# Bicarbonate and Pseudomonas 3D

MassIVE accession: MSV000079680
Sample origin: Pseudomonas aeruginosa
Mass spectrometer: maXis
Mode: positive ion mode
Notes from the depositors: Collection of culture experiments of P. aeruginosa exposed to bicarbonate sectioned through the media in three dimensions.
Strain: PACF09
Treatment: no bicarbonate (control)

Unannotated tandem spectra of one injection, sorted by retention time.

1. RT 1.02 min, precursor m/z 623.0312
strong (>30%): 415.9768 540.0079 623.0254
medium (5-30%): 136.0601 154.9367 168.0182 185.9576 206.9686 274.9254 283.7923 287.9417 288.9388 295.9615 311.9500 324.7167 331.9482 372.7434 382.7530 396.9719 413.9806 455.9884 475.9835 477.9839 478.0167 540.1208 558.0149 559.0110 571.7675

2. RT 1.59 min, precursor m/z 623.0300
strong (>30%): 477.9897 540.0050 623.0325
medium (5-30%): 99.9906 167.9434 185.9508 191.8915 245.9442 261.9899 263.9852 274.9266 287.9435 288.9318 292.9257 298.9061 332.9672 338.8910 341.9056 351.9539 361.0056 450.0883 455.9943 476.0016 479.5473 522.1362 548.1512 557.9396 558.0758

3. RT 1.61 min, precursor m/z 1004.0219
strong (>30%): 943.9907 945.0003
medium (5-30%): 279.2199 299.2431 493.5734 564.4853 568.1560 577.3944 594.2859 598.6696 610.7330 662.5107 690.8290 691.9005 754.3775 816.6552 833.0852 867.3374 945.0662 945.9908 946.1358 948.4116 949.3607 953.0206 957.9976

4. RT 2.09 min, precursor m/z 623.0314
strong (>30%): 125.9945 206.9744 248.9806 291.9307 310.9959 313.1554 349.9654 354.9473 373.9534 383.0060 393.9668 404.8804 412.1279 412.8142 415.9648 455.9818 477.9838 540.0039 541.0259 544.9732 545.0660 558.0165 607.9661 623.0248
medium (5-30%): 207.9565 282.9425 476.0328 531.4848

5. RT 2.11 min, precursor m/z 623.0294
strong (>30%): 154.8625 187.9689 287.9396 308.9451 331.9491 370.1461 393.9652 399.7611 415.9703 470.9160 475.9922 477.9940 540.0123 541.0089 558.0161 580.4556 623.0306
medium (5-30%): 164.9176 200.9816 203.2593 204.9653 262.9434 291.9572 300.1552 333.9548 352.9465 474.8062 620.7064

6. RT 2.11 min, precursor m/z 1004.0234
strong (>30%): 943.9957
medium (5-30%): 135.0003 458.1112 491.5752 628.8248 664.0724 699.2244 723.0504 761.0696 882.4893 922.0671 944.8284 944.9901 946.0153 946.9892

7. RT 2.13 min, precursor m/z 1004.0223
strong (>30%): 943.9868 944.9919
medium (5-30%): 409.2191 454.0822 479.3645 629.8215 682.4532 771.9930 829.9152 831.4734 863.7814 874.6171 893.7969 902.7629 927.2886 938.8675 944.1188 947.1874 970.8368

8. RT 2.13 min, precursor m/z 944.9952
strong (>30%): 134.0411 209.1188 390.8253 458.8599 508.8903 512.8530 581.8159 596.8032 600.8405 624.8727 646.8813 649.7966 664.0667 684.6567 692.9253 695.9897 700.3806 709.7225 719.4996 742.8420 794.7972 839.9261 887.3489 941.0126

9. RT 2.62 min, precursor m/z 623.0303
strong (>30%): 413.9997 476.9916 477.9891 540.0037 541.0267 558.0147 623.0344
medium (5-30%): 112.0513 186.9592 276.0306 289.9394 292.9192 307.2250 327.3692 331.9491 349.9839 356.1841 362.2722 373.0198 393.9695 395.9667 415.9690 443.1616 456.9802 475.9933 478.0689 521.6053 568.5021

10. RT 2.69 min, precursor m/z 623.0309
strong (>30%): 393.9622 414.9652 477.9843 539.6956 540.0036 623.0289
medium (5-30%): 130.0531 137.1380 155.0826 211.0751 225.0900 240.2480 276.8302 289.0332 309.9554 311.0867 329.9600 340.1803 346.9299 352.1401 371.9630 411.9056 426.9099 440.9254 469.0412 507.1700 540.9975 558.1557

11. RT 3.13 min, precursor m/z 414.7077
strong (>30%): 131.1161 241.0838 242.1501
medium (5-30%): 84.0433 86.1011 115.0888 116.0675 129.0638 130.0483 148.0584 166.0912 167.0815 209.1102 213.0856 214.1534 219.1474 225.1280 230.1120 243.1560 250.9414 251.0894 254.1349 259.0927 299.1158 317.9076 331.2104 341.1399 341.2180

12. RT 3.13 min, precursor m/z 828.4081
strong (>30%): 488.2012
medium (5-30%): 101.0748 157.0842 204.0846 242.1491 243.1497 259.0959 276.1232 317.0116 329.7144 341.1477 341.2276 370.9761 453.1398 470.1740 471.1783 489.2006 507.7610 581.3031 587.2697 588.2758 641.6544 681.3518 682.2872 696.8605 778.3685 825.9632 828.4127

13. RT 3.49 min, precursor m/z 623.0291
strong (>30%): 415.9664 539.9980 541.0043 623.0382
medium (5-30%): 82.0659 95.0813 111.8977 167.0457 185.0885 257.0237 257.8018 300.1344 312.9654 324.0545 332.1591 354.9472 368.9233 393.9836 396.1170 403.2541 432.0470 440.5251 441.0259 442.3083 477.9828 558.0120 593.9857 596.3134

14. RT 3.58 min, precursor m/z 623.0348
strong (>30%): 127.0870 475.9885 477.9890 540.0055 541.0031 558.0129 623.0318
medium (5-30%): 182.8480 189.1124 212.1364 265.0975 268.9889 289.9343 289.9668 312.0552 315.2058 329.1878 329.9477 351.9686 383.4611 384.9377 389.9693 393.9613 410.9019 431.7206 509.2763 564.2303 602.0253

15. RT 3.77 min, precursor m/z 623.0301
strong (>30%): 127.0445 289.9418 333.9477 374.2456 393.9686 405.2213 415.9686 457.9896 477.9892 518.3002 518.3375 540.0025 557.9991 623.0281
medium (5-30%): 121.0891 188.1401 227.1766 233.1626 259.1602 263.9468 281.0633 291.9348 338.9060 361.1344 373.4001 474.1352 474.9623 476.1066

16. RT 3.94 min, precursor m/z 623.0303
strong (>30%): 185.9467 331.8730 376.1783 393.2027 416.9664 427.9252 450.4133 455.9918 475.9891 502.1378 540.0089 558.0144 615.4926 623.0316
medium (5-30%): 118.0051 187.0760 204.9688 231.0698 240.8554 282.1105 311.2552 319.0252 340.8921 353.9601 366.1985 413.9697 476.9916 586.0529

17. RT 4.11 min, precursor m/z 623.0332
strong (>30%): 393.9672 413.9715 455.9924 475.9928 540.0106 558.0179 623.0282
medium (5-30%): 87.0222 130.0538 136.0068 244.0186 264.9651 267.9925 278.0622 281.1433 313.2012 313.6834 318.8905 322.9249 325.0788 331.9166 333.9477 371.9535 399.0501 415.9502 485.1008 538.0259 540.8005

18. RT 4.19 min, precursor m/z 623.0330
strong (>30%): 89.0569 110.0717 232.1317 351.9601 393.9693 394.9746 413.9834 415.9765 488.7851 519.9860 540.0011 558.0149 623.0329
medium (5-30%): 129.0509 212.9131 284.1776 310.9959 331.9582 349.9654 353.1669 373.2310 397.1503 404.8204 455.9865 480.9025 488.9082 513.0516 540.9991

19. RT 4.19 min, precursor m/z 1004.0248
strong (>30%): 943.9842
medium (5-30%): 157.0469 162.9909 298.1817 309.2107 350.0695 360.0888 413.2747 488.5303 548.8827 619.6769 630.8702 654.7877 696.9556 702.1605 704.4799 706.9459 734.8571 741.3771 758.3687 839.0746 850.5023 888.4456 919.3952 944.1320 945.0001 945.9994 947.0048

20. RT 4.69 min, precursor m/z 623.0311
strong (>30%): 146.0253 152.8456 172.0486 195.0934 204.9773 208.9649 212.8984 221.0052 228.1421 280.1141 297.1013 323.1211 331.9525 388.9533 391.9619 413.9741 416.0187 420.8777 461.2604 471.2221 477.9923 492.9906 521.2010 526.0771 540.0084 541.0094 593.3220 623.0331

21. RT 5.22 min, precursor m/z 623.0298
strong (>30%): 137.1333 150.0496 195.1073 234.9657 289.9499 295.2540 312.8563 322.0215 344.9115 351.1077 393.9730 394.9111 415.0220 415.9863 416.9761 418.9633 442.1410 461.8326 475.9917 476.9958 477.9909 478.9731 504.2690 540.0229 558.0001 559.0250 603.0255 623.0267

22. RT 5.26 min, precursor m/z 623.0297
strong (>30%): 98.9775 168.0026 341.2517 354.9544 359.2666 383.7568 391.2027 455.9829 477.9883 492.8316 513.7491 540.0145 540.1390 558.0289 623.0341
medium (5-30%): 115.0462 287.9495 316.9373 331.9886 333.9509 353.0097 354.0599 369.9699 413.0602 413.9778 421.8895 478.9971 499.7795

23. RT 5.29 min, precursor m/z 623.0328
strong (>30%): 422.9845 540.0071 623.0314
medium (5-30%): 149.9424 184.0703 185.0911 193.1105 201.0124 209.0757 218.0893 248.9835 291.9502 296.9333 307.1830 315.1351 335.2526 360.1413 365.1606 392.1154 399.9555 409.0946 409.9956 442.1701 474.1217 477.9921 507.0894 558.0087 620.4484

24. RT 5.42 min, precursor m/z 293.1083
strong (>30%): 91.0541 201.0431 219.0621 293.1112
medium (5-30%): 74.9315 96.9707 121.0628 125.0170 128.0591 129.9171 132.9296 154.0768 183.0064 185.0505 189.0522 196.8827 200.9195 202.0525 212.9941 214.8636 218.9444 220.0635 231.1000 238.9342 257.1032 268.8878 272.9053 277.8929

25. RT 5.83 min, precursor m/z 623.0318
strong (>30%): 163.0771 213.0784 239.1310 250.1015 268.0313 270.8668 270.9911 287.9463 288.2567 294.0395 299.9795 312.0483 321.1341 339.2226 351.9687 362.8929 393.9875 415.9723 433.0930 441.3390 457.0141 457.9920 462.1276 475.9776 477.9894 540.0026 540.0746 623.0289

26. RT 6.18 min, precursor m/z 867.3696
strong (>30%): 453.1655
medium (5-30%): 454.1685 455.1653
weak (<5%): 437.1949

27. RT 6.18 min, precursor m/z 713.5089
strong (>30%): 282.2758 299.3043 437.1932
medium (5-30%): 101.0709 119.0894 250.2525 279.1537 283.1699 283.2870 288.1994 296.2250 298.2847 300.3117 331.0769 362.8475 389.9695 401.0697 415.2409 416.0879 438.1908 439.2008 441.5312 462.9656 616.8990 653.3744 657.0071 665.3280 710.3376

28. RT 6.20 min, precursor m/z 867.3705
strong (>30%): 453.1665 454.1684
medium (5-30%): 233.0897 235.1640 249.1155 397.0196 407.1474 426.0770 427.4116 437.2000 438.1962 447.1879 455.1672 492.2145 562.0278 565.3361 570.3237 591.1408 601.9916 608.6868 614.6154 623.5126 653.7657 684.3143 727.4453 754.9404 826.2896 865.6412

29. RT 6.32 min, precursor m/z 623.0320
strong (>30%): 115.9349 240.0264 281.1332 295.1108 319.1780 331.9564 337.1920 339.9571 342.8438 351.9651 353.1221 363.2225 379.1296 383.1655 391.1756 393.4828 411.9787 439.0287 452.2843 455.9815 476.0242 478.0038 492.8410 534.9871 540.0062 555.1033 558.0244 623.0331

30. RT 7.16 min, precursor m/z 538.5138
strong (>30%): 264.2672 265.2707
medium (5-30%): 70.9944 98.9855 119.9064 130.0599 137.9796 148.0234 157.9774 171.9990 209.1160 239.2016 266.2834 282.2735 283.2769 295.1345 305.1970 309.2016 319.1565 347.1634 359.2027 367.1386 403.2260 411.1840 445.1806 448.1591 457.3243 491.2225
